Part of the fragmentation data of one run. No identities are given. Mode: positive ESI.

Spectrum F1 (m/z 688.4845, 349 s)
686.9514	999
686.4516	807
186.1236	572
389.2518	440
215.1438	395
117.0865	373
273.1876	365
302.2085	356
175.1310	240
685.4811	235
244.1639	211
447.3013	181
81.0267	175
679.4609	158
505.3355	140
685.4137	138
563.3788	136
621.4424	132
157.1027	119
551.3893	119
149.1349	114
156.0891	114

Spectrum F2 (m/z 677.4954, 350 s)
108.0816	999
117.0876	999
175.1308	874
365.1369	838
233.1762	699
166.1263	646
262.1990	531
337.1108	465
675.4415	386
137.1048	356
291.2144	336
115.0714	333
675.4947	317
87.0377	228
118.0920	204
367.2711	165
426.3254	158
133.0840	152
263.2165	152
201.8734	142
204.1559	142
465.3499	142

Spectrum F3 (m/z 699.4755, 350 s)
699.4744	999
697.4995	73
337.1080	39
697.4464	32
227.1270	30
696.4891	24
445.1114	19
541.4366	19
694.4795	17
696.9944	17
161.1296	16
255.2146	16
258.1978	16
374.2455	16
243.1539	15
387.2177	15
693.1078	15
696.8107	15
85.0944	15
170.1065	15
404.9379	15
81.0692	14

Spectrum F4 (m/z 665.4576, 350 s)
665.4491	999
663.4692	456
662.9707	128
663.5300	125
429.0848	78
662.4313	78
508.4230	75
662.4851	75
199.1290	66
360.0354	64
117.0898	63
643.5872	63
663.4080	63
366.1380	60
139.0415	59
225.0597	59
500.0084	57
620.4412	56
663.3106	54
663.9471	54
335.2205	51
643.6210	51

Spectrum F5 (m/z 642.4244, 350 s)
642.4255	999
639.5267	86
467.3689	76
639.4583	68
640.5057	68
166.0892	61
293.2137	44
117.0896	38
155.0185	38
640.3909	38
639.4131	37
503.3316	36
325.1992	35
141.0533	34
337.1067	34
161.1010	32
115.0691	30
313.2691	30
385.8318	29
491.3080	29
483.3678	28
638.9616	28

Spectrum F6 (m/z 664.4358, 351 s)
664.4405	999
662.4575	180
87.0353	170
661.4581	157
643.5931	96
662.4968	89
467.3055	79
170.1344	73
264.1346	68
634.7797	68
551.3164	66
551.3662	66
321.2012	64
507.4208	61
299.2147	59
121.0999	56
507.3914	56
233.1742	54
399.3141	53
487.2203	51
660.9514	51
661.9139	51

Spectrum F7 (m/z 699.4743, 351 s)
699.4747	999
697.4735	126
697.5502	69
697.5939	52
196.1493	46
696.5383	42
696.4893	39
697.3946	39
399.2036	37
222.1631	36
696.4560	35
696.5861	34
622.4407	33
673.3037	33
419.2726	32
493.3865	32
697.3203	31
99.0748	30
350.1327	30
469.3783	30
548.4427	29
141.1010	28

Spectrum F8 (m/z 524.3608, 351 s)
524.3608	999
522.3890	86
522.6010	86
521.3719	57
481.3680	47
115.1039	42
522.3456	32
401.2610	30
123.0435	29
154.0555	28
381.3484	28
267.1519	26
465.3857	26
473.0110	26
503.3208	26
214.1507	25
150.0949	23
193.0855	22
277.2139	22
211.2074	21
283.1147	21
357.1626	21

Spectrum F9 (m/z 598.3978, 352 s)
598.3979	999
507.4128	104
177.1079	51
508.4200	49
596.4389	47
439.3402	34
595.9338	31
423.3684	30
383.2451	27
437.3538	27
89.0548	26
133.0856	26
365.1350	25
105.0265	23
595.4211	23
594.9404	22
337.0581	22
354.1679	22
507.2947	21
578.4046	21
170.1106	20
217.1486	20

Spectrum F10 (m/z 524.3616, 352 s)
524.3614	999
522.5959	240
521.4178	46
259.1701	40
481.3812	40
521.3441	36
363.1969	29
521.3016	29
237.1094	28
81.0653	27
249.1774	27
369.2668	27
498.0163	27
253.0980	26
448.3606	26
295.2264	25
361.0234	25
269.1878	24
425.2040	24
510.3220	24
289.0657	23
458.7946	23

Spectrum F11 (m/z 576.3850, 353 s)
576.3870	999
573.3962	59
299.2590	56
279.2295	43
199.1583	40
277.2200	32
281.2546	32
221.1199	31
263.2319	30
319.1902	30
133.0836	29
175.0943	29
293.2118	28
209.1350	27
255.1216	27
574.4166	27
233.2209	26
561.5090	26
166.1041	25
99.1120	23
371.2548	23
389.2887	23

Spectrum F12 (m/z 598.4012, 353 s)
598.3955	999
507.4217	309
508.4218	138
595.4241	118
595.5978	106
595.4908	87
319.3048	82
596.3070	82
517.3254	74
283.1171	68
407.2393	68
237.1313	66
596.4324	66
531.2797	64
377.2852	63
459.2902	63
595.9099	59
192.1107	57
293.2232	57
544.2427	57
99.0489	55
215.1303	55

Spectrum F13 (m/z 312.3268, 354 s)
312.3264	999
149.0598	69
299.1732	46
310.3441	25
237.1062	24
237.1288	22
293.2484	21
135.0733	20
158.1505	19
139.9877	19
177.1624	16
294.2455	16
173.9664	16
81.9287	15
150.0982	14
217.0902	14
256.2607	14
301.1772	14
119.0817	14
146.1001	14
209.1121	14
269.1211	14

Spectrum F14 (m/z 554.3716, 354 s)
554.3707	999
551.3411	94
277.2217	58
133.1028	54
179.1402	54
249.2212	49
135.1130	48
239.2380	47
259.2032	45
428.3393	45
333.1874	42
551.3845	41
287.0484	35
386.3737	35
552.4022	34
127.1358	32
535.3503	32
551.2844	30
149.1301	29
417.2477	29
170.9976	27
291.2201	27

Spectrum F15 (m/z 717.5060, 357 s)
186.1226	999
215.1436	647
175.1317	633
302.2126	600
447.2942	595
621.4180	513
99.0761	445
157.0988	407
715.5330	384
273.1860	366
117.0906	343
389.2571	340
331.2274	334
563.3780	319
717.5085	313
505.3335	287
564.3856	264
233.1719	261
244.1629	252
360.2452	237
679.4558	226
214.1388	214

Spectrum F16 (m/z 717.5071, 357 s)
186.1227	999
244.1647	727
215.1443	591
302.2070	569
273.1863	516
117.0891	446
389.2459	396
175.1328	386
447.2905	332
715.5297	292
157.1008	262
331.2346	242
99.0742	232
233.1765	230
331.2099	214
505.3598	208
185.1135	206
214.1363	204
448.3001	198
303.2103	170
371.2431	166
313.2057	162

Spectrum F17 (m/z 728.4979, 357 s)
728.4966	999
117.0890	61
726.0220	52
726.4709	44
725.5403	41
115.0732	40
726.5205	37
99.0765	33
679.4696	32
725.8356	32
244.1685	29
564.3884	25
273.6978	25
685.4240	24
563.3787	22
724.5327	22
725.3401	22
175.1282	21
726.1643	21
531.3402	21
724.9665	21
191.1775	19

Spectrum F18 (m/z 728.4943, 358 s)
728.4959	999
725.5480	63
685.4375	48
108.0818	46
235.1646	45
175.1333	44
726.4848	42
166.1267	41
185.1186	39
302.7083	38
726.9822	38
337.1023	37
726.5453	35
177.1140	35
677.4453	35
291.2272	34
726.1812	34
423.3541	31
365.1394	27
99.0823	25
157.1176	25
543.3546	25

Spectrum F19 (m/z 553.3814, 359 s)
553.3835	999
550.6295	41
551.4036	41
109.0465	19
325.2062	16
547.7432	16
506.9862	16
165.1691	15
209.1535	14
331.1944	14
369.2740	14
363.2372	13
169.0866	13
249.2219	13
339.1543	13
261.1307	12
411.3676	12
550.3807	12
135.0804	12
173.1501	12
232.2050	12
295.0175	12

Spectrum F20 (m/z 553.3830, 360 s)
553.3827	999
550.6310	53
277.2098	34
551.4199	33
511.2961	24
115.1045	23
551.4674	20
551.6539	19
551.3896	18
253.1777	18
455.9238	18
260.2371	17
416.2173	17
214.1577	16
423.5132	16
118.0928	16
380.9486	16
309.2473	15
317.2426	15
429.2778	15
548.0231	15
201.9929	14

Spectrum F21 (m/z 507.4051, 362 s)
223.1304	999
505.3818	289
434.3328	259
151.1470	244
277.1438	229
505.3497	215
284.3350	207
505.2479	192
268.9370	185
490.3412	185
207.1049	178
312.3260	178
165.0517	170
283.1839	170
505.4254	170
278.8728	163
407.3195	163
135.1192	155
318.2083	155
361.1978	148
201.0200	141
239.1806	141

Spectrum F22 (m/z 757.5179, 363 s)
757.5197	999
755.6094	170
755.5746	149
755.5215	105
337.1062	91
117.0875	65
233.1740	60
291.2216	56
108.0839	48
754.5536	48
415.2386	45
755.1493	45
755.4541	44
273.2214	42
166.1218	41
753.5838	41
754.6110	41
175.1317	40
139.0739	38
233.0112	38
483.3388	38
741.1428	38

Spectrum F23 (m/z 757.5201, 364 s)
757.5158	999
755.5908	152
755.5456	56
215.1455	38
753.5632	30
244.1627	29
754.6292	27
108.0875	26
447.2762	26
750.2372	25
175.1384	24
309.2440	24
755.4839	23
155.0650	22
755.0321	22
504.3082	22
157.1211	21
204.1548	21
302.2114	21
337.2417	20
250.1520	19
467.3987	19

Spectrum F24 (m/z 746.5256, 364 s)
244.1649	999
302.2062	798
175.1302	759
215.1445	732
679.4560	538
744.8394	521
273.1863	514
447.3022	445
117.0891	386
99.0762	369
101.0914	346
186.1263	346
313.1983	317
206.1416	287
743.5370	284
214.1348	270
331.2229	264
505.3263	250
621.4202	247
272.1831	237
293.2025	218
563.3759	214

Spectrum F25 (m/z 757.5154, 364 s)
757.5194	999
755.5939	115
244.1646	50
755.5256	36
755.0383	30
337.1049	30
338.1146	29
563.3895	24
175.1268	23
511.3399	22
115.0719	19
679.4534	19
186.1207	18
583.3152	17
233.1736	17
261.1364	17
684.5850	17
755.4766	17
356.9427	16
690.1519	16
695.5546	16
239.0267	15

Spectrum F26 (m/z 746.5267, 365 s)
215.1452	999
744.8405	737
117.0876	708
186.1214	679
244.1658	651
389.2571	607
447.2954	557
81.0263	534
505.3380	519
175.1340	487
273.1868	477
621.4217	408
563.3748	370
206.1452	351
157.1024	329
185.1154	297
503.3157	288
291.2157	281
331.2275	281
99.0771	269
561.3622	234
445.2679	228

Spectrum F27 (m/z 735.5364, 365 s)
175.1306	999
233.1752	863
117.0871	719
137.1049	540
108.0808	483
291.2228	437
115.0727	423
166.1261	350
87.0410	288
262.1982	261
204.1484	255
483.3486	212
425.3080	198
367.2681	179
159.1358	155
263.2089	152
291.7162	152
309.2328	149
349.2617	147
99.0744	144
525.3502	144
320.2351	133

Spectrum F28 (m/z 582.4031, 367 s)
582.4033	999
558.0179	26
579.4232	21
259.0519	20
101.1015	18
480.0579	18
399.1808	17
172.1191	16
579.4583	16
191.1702	15
467.2927	15
81.0657	15
430.3642	14
579.3017	14
580.4319	14
117.0869	14
127.1472	14
422.3456	14
443.3055	14
539.5082	13
193.1639	12
478.2485	12

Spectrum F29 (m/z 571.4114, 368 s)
173.1523	999
117.0881	663
214.1561	502
185.1328	472
81.0264	431
569.4404	380
115.1067	371
272.1945	259
289.2328	186
116.1139	169
544.3937	145
174.1551	131
569.3150	109
231.1985	106
371.2327	106
388.2528	106
299.7393	104
295.1983	101
571.4142	101
107.0863	93
249.2057	93
487.3307	93

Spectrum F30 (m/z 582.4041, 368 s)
582.4023	999
115.1079	30
558.0137	19
579.5978	14
580.4174	14
563.3831	14
256.1310	13
273.1804	13
572.0936	13
579.4369	13
177.1284	12
541.2204	12
321.3236	12
511.4089	12
544.4885	12
232.9616	11
243.0413	11
365.1279	11
227.1455	11
580.5245	11
245.1848	10
565.2943	10

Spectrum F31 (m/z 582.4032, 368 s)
582.4034	999
580.4384	31
579.4218	25
214.1543	19
543.4121	18
267.1562	12
503.3568	12
574.8735	10
246.2173	10
364.2642	10
375.2525	9
534.1542	9
578.3356	9
215.1572	8
285.0431	8
564.5522	8
575.0301	8
193.0437	8
428.0718	8
367.3019	7
137.1025	7
341.1518	7

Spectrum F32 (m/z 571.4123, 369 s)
173.1514	999
214.1555	573
115.1095	442
185.1335	347
81.0264	339
117.0881	232
243.1772	212
569.4359	210
231.1961	195
371.2387	175
429.2897	160
255.1530	152
233.1757	111
387.2687	97
289.2365	93
347.2741	92
115.0737	88
175.1349	86
505.3339	86
430.2790	78
487.3263	78
569.2513	78

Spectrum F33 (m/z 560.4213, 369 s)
117.0886	999
175.1307	713
173.1521	655
233.1767	293
115.1097	208
174.1468	189
115.0730	164
108.0871	95
229.0576	95
100.0782	92
557.4589	90
558.5547	90
117.0675	88
159.1471	88
97.0627	85
146.1080	81
227.1283	81
291.2197	81
99.0767	78
341.2245	76
251.1840	74
472.8916	72

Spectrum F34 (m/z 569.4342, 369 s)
173.1525	999
185.1304	570
117.0861	423
214.1554	340
231.1931	320
429.2848	276
233.1753	270
311.2255	245
115.1102	242
371.2405	203
81.0271	186
566.6307	170
347.2794	159
567.4542	159
427.3378	147
445.3091	139
272.1938	125
317.1842	125
116.1116	117
566.4402	111
369.2613	106
566.5778	106

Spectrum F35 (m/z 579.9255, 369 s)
115.1106	999
215.1541	767
560.5033	726
272.7017	630
577.3749	602
465.3441	575
541.4612	534
260.2379	506
203.1624	493
135.1267	452
271.1543	452
278.2337	452
577.4729	452
234.0745	424
577.2441	424
273.9043	411
446.1831	411
520.2780	411
532.2891	411
261.2302	397
163.0767	383
371.2399	383

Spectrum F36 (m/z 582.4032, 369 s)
582.4034	999
580.4311	25
117.0855	22
261.2554	17
115.1056	16
543.4703	16
301.2247	13
558.0226	13
118.1060	12
214.1323	12
285.1604	12
494.9530	12
191.1600	11
533.5927	11
185.1324	11
579.5223	11
227.1275	11
305.2174	11
351.1925	11
272.6985	10
579.3381	10
243.1727	10

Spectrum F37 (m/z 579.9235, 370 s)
277.2156	999
578.4067	999
173.1566	670
577.4215	576
81.0269	552
180.9842	552
337.1075	517
195.1358	494
577.3632	435
514.2304	423
357.2632	411
272.1974	400
577.4916	400
335.2714	388
509.1923	376
296.2339	353
185.1320	341
577.5798	341
250.2276	329
311.3478	329
519.3833	329
559.3295	329

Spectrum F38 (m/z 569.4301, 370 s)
214.1544	999
173.1516	856
115.1088	561
185.1310	559
117.0884	453
231.1970	413
81.0257	273
101.0925	248
317.1747	202
543.3851	192
486.3497	174
243.1770	152
567.4241	136
174.1484	133
330.2551	127
273.0618	115
283.2809	115
311.2177	115
567.2884	109
389.2497	105
487.3211	105
423.3080	102

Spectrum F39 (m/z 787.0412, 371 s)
787.0381	999
784.1977	328
337.1044	210
365.1280	192
783.8645	189
783.6127	184
783.5381	168
784.6323	147
784.5870	101
411.3172	96
784.0948	93
211.0953	88
349.1470	88
438.3093	88
352.9840	85
446.2997	85
759.9726	85
366.1494	83
650.9510	83
784.5075	83
445.2297	77
285.0944	75

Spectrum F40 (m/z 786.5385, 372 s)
786.5391	999
365.1304	122
784.2114	116
783.6147	91
366.1406	83
782.5496	82
194.9975	76
782.6149	73
337.1104	58
783.5244	54
747.2991	52
331.2315	51
783.8778	49
389.2698	45
115.0813	44
527.3056	44
541.3681	44
173.0745	39
217.1015	39
274.8873	39
621.4323	39
505.3296	38

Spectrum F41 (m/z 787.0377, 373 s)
787.0406	999
783.6058	92
365.1371	80
186.1241	68
783.5445	62
784.5463	52
783.2014	44
784.6382	32
784.8840	31
784.2102	30
617.5070	28
244.1673	27
566.3096	25
619.5112	24
772.7242	23
137.1048	22
783.8551	22
425.3758	21
784.0709	21
420.3882	21
446.2996	21
269.1521	20

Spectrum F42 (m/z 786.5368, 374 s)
786.5378	999
783.5866	66
784.1931	54
784.0608	52
784.5690	51
783.8791	49
115.0733	36
783.5206	36
782.6244	34
365.1383	32
505.3312	31
617.4984	29
117.0928	27
217.1062	27
244.1592	25
775.5540	24
313.1939	20
783.0463	20
203.1850	19
302.7062	19
414.1527	19
750.5313	19

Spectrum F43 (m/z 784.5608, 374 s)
365.1355	999
781.6360	388
782.5344	388
782.1890	359
389.2552	353
781.5425	235
331.2258	229
117.0847	206
590.4327	206
449.3060	200
780.2758	200
369.2485	194
563.3086	188
619.3809	188
649.5148	188
781.2016	188
99.0782	182
711.4091	182
186.1250	176
366.1389	176
605.5259	176
277.2019	170

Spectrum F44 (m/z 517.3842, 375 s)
517.3875	999
233.1146	525
515.5228	97
173.0822	89
170.1216	87
459.2666	77
264.1760	70
459.3122	70
109.0976	68
229.1387	66
235.1278	64
515.5967	64
234.1197	60
515.2941	58
247.2385	54
127.1082	52
127.1437	52
472.1634	52
497.3974	52
499.5003	52
374.1004	50
392.2025	50

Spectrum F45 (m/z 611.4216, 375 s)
611.4266	999
423.3629	150
243.1797	47
609.5374	42
424.3718	38
133.0797	33
608.5327	33
262.2447	31
190.1590	30
609.4396	29
583.6806	28
264.2923	26
180.1095	25
93.0329	24
529.6292	24
441.2402	23
260.0029	23
179.0606	22
321.1701	22
173.1514	21
217.1015	21
223.0990	21

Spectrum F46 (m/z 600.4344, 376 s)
597.4650	999
173.1524	918
115.1081	861
214.1554	770
598.4695	606
185.1321	455
81.0272	452
243.1757	350
117.0884	310
175.1318	310
231.1941	299
507.4251	296
101.0934	253
166.0847	202
311.2164	175
233.1748	164
508.4129	162
597.5115	140
389.2541	137
429.2811	124
330.7489	121
341.1712	113

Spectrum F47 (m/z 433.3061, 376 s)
267.0898	999
413.3776	758
178.9988	678
281.1080	641
198.9890	604
197.0115	598
213.0069	524
229.0049	475
194.9953	450
214.9811	425
247.0135	382
269.2501	370
196.9778	333
210.9911	333
164.9816	321
282.1035	314
229.9989	277
232.9949	265
127.1323	222
165.9829	222
180.9767	203
283.0828	197

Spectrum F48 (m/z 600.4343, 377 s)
173.1520	999
185.1324	643
115.1104	533
214.1534	519
81.0269	480
117.0874	446
597.4682	412
175.1306	275
598.4661	262
272.1955	247
507.4205	244
243.1790	215
231.1957	211
429.2835	204
233.1762	193
508.4261	157
272.7002	150
232.1909	121
311.2220	117
244.1816	114
543.3910	108
174.1536	107

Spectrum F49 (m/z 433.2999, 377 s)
433.3013	999
197.0120	289
213.0033	218
178.9985	151
180.9777	107
267.0855	104
194.9969	94
229.0003	93
388.7860	93
413.3901	91
283.1003	85
149.0213	82
431.2651	82
177.1266	80
268.1086	78
214.0056	74
149.0494	69
214.9779	69
137.0267	64
213.0309	64
164.9728	62
176.0133	58

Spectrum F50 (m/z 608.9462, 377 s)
115.1053	999
243.1826	984
605.4734	652
480.3595	550
581.3044	536
117.0857	521
506.8530	521
606.4733	521
409.2496	492
398.3562	478
164.0767	463
165.1270	463
604.1507	463
447.3112	449
500.5092	449
179.1055	405
231.1962	405
533.3484	405
554.7949	405
113.0586	391
154.0294	391
222.1123	391

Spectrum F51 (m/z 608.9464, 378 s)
115.1084	999
243.1754	648
185.1402	580
205.1953	567
605.4714	513
214.1483	486
114.0606	405
193.0631	405
473.2994	405
604.1154	405
335.3075	391
199.1553	378
424.3629	378
301.7147	364
309.2327	364
357.3515	364
262.2161	338
292.1911	338
606.4871	338
429.3705	324
507.3893	324
97.0969	310

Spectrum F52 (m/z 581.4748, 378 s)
581.4751	999
395.3698	93
579.4271	73
558.0261	68
396.3627	52
401.3072	50
579.4644	45
227.0938	43
473.3326	42
224.1643	39
399.2467	39
561.5289	38
147.1220	37
325.1087	37
563.4359	37
579.5584	37
231.2055	35
283.1084	35
333.1571	35
216.1836	34
268.9144	34
458.5401	34

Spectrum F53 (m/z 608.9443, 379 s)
214.1554	999
423.3564	708
231.1950	645
115.1016	618
607.4147	500
117.0892	472
608.9362	418
430.2623	409
256.2397	354
605.4119	354
605.4465	345
219.1705	336
605.5119	336
314.2388	327
591.4839	327
341.1729	318
173.1545	309
563.3771	300
233.2356	291
295.0693	291
347.2962	291
438.1413	291

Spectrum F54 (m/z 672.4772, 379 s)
670.5283	999
669.5211	927
507.4119	299
411.3590	159
652.5349	97
340.2327	93
341.2255	89
360.2535	76
244.1721	74
281.1447	74
433.8818	74
116.0753	70
215.1492	70
185.1147	68
389.2562	68
456.8270	68
233.1748	66
293.1968	66
175.1401	63
310.2447	63
370.2310	63
669.1880	63

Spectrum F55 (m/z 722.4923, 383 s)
663.4539	999
664.4564	377
607.3940	333
551.3267	271
495.2668	198
608.3939	183
685.4300	124
117.0886	89
439.2037	86
665.4561	85
552.3381	84
496.2680	71
609.3962	55

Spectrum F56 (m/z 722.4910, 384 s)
663.4551	999
664.4584	412
607.3898	377
551.3289	277
685.4331	172
495.2670	167
608.3960	152
552.3299	117
665.4624	103
439.2023	96
496.2708	54
686.4394	52
383.1416	52
609.3984	43

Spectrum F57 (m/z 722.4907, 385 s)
663.4542	999
607.3915	480
664.4575	471
551.3293	303
495.2654	267
685.4352	201
608.3967	192
552.3307	118
665.4623	117
439.2059	88
496.2698	69
383.1416	55
686.4360	46

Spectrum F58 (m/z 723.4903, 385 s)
663.4542	999
664.4576	444
607.3911	328
685.4355	235
551.3291	229
495.2669	154
608.3941	125
665.4598	124
686.4404	81
552.3322	80
439.2031	69

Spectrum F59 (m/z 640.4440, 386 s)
640.4427	999
559.4177	46
637.5492	45
173.1529	30
411.3684	22
301.2197	21
638.5671	21
243.1768	20
626.8293	20
638.7352	20
637.3544	19
633.6462	18
637.9681	18
81.0241	17
214.1595	17
379.1401	17
391.2796	17
195.0574	16
253.1884	16
231.2114	16
237.1074	15
581.2285	15

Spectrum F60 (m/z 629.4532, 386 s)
214.1540	999
185.1347	930
173.1510	750
115.1083	556
117.0901	423
231.1891	334
81.0262	327
175.1330	244
272.1980	184
627.4889	166
243.1789	152
191.1665	143
343.2302	139
289.2340	137
445.3223	128
627.5709	94
347.2708	92
311.2205	90
102.1106	87
272.6974	87
371.2378	87
255.1591	85

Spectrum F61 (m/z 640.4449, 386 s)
640.4450	999
638.4658	48
559.4179	39
637.5319	38
311.2955	35
637.4771	25
560.4135	21
243.1767	19
637.4080	19
637.5921	19
115.1111	18
407.2944	17
173.1314	17
173.1510	17
337.0823	17
393.3571	17
281.9277	16
175.1335	14
272.2041	14
274.0642	14
411.3610	13
411.4033	13

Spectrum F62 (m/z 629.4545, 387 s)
214.1536	999
173.1537	802
115.1081	692
185.1340	581
243.1741	524
231.1942	342
175.1306	247
117.0867	218
233.1750	180
81.0274	170
429.2802	156
369.2617	148
289.2399	126
101.0904	102
301.2114	94
601.4247	94
82.0305	79
387.2786	79
115.0726	76
503.3597	72
174.1537	69
351.7357	69

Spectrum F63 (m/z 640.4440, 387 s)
640.4452	999
637.5493	37
337.1087	28
231.1962	24
371.2303	20
194.1102	17
329.1672	15
243.1747	15
503.3513	14
638.5850	14
637.4956	14
629.4473	13
560.4238	13
619.7657	13
354.2170	12
153.1247	12
559.4094	12
185.1325	11
232.2156	11
357.9108	11
472.3485	11
265.0938	10

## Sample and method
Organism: Homo sapiens
Mass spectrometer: maXis
Clinical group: healthy
Material: skin
Data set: DrugMetabolism
